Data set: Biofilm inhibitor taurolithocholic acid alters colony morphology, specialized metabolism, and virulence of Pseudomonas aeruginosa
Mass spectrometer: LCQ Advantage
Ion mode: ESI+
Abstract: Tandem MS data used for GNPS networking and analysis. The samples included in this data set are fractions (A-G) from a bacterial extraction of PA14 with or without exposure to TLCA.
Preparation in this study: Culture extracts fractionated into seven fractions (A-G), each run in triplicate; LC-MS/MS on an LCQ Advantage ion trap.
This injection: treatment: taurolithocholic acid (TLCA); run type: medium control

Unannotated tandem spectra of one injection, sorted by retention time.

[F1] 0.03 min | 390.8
# ++ [5-25%]
260.4, 278.0
# +++ [25-60%]
166.6
# ++++ [60-100%]
148.9, 278.7

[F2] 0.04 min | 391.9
# + [0-5%]
149.9, 259.2, 277.8, 279.8
# ++ [5-25%]
112.5, 259.8
# +++ [25-60%]
166.7, 260.5
# ++++ [60-100%]
148.9, 278.7

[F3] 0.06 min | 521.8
# ++ [5-25%]
259.2, 300.3, 408.6, 409.7, 504.5
# +++ [25-60%]
239.5, 299.4, 358.7, 395.8, 407.3, 418.4
# ++++ [60-100%]
326.3, 502.9, 521.9

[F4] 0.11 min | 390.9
# + [0-5%]
112.1, 258.7, 358.8
# ++ [5-25%]
259.8, 260.6
# +++ [25-60%]
166.7
# ++++ [60-100%]
148.9, 278.6

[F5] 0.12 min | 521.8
# + [0-5%]
379.0, 466.2
# ++ [5-25%]
222.8, 266.6, 278.5, 299.2, 319.5, 350.6, 363.9, 395.5, 409.3, 456.8, 489.2, 492.6, 504.3
# +++ [25-60%]
312.2
# ++++ [60-100%]
522.0

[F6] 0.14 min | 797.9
# ++ [5-25%]
419.2, 649.8, 768.2
# +++ [25-60%]
400.3, 762.0
# ++++ [60-100%]
583.5

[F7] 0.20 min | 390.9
# + [0-5%]
112.6, 358.8
# ++ [5-25%]
260.3
# +++ [25-60%]
166.7
# ++++ [60-100%]
148.9, 278.6

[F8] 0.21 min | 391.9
# + [0-5%]
149.9, 258.5, 279.7
# ++ [5-25%]
112.6, 259.4
# +++ [25-60%]
166.7, 260.4
# ++++ [60-100%]
148.9, 278.6

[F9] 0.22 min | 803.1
# ++ [5-25%]
610.2
# +++ [25-60%]
454.7, 593.9, 786.4
# ++++ [60-100%]
641.4, 689.6, 787.7

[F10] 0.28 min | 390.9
# + [0-5%]
112.5, 259.5, 277.7
# ++ [5-25%]
260.4
# +++ [25-60%]
166.7
# ++++ [60-100%]
148.9, 278.7

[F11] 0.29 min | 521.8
# + [0-5%]
435.7
# ++ [5-25%]
281.1, 333.6, 373.8, 388.8, 405.1, 475.2, 476.7, 482.7, 502.6, 504.5, 507.0
# +++ [25-60%]
298.4, 300.5, 409.7
# ++++ [60-100%]
522.0

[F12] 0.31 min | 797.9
# ++ [5-25%]
661.0, 765.0, 766.9
# +++ [25-60%]
540.9, 633.1, 677.9
# ++++ [60-100%]
723.0, 798.1
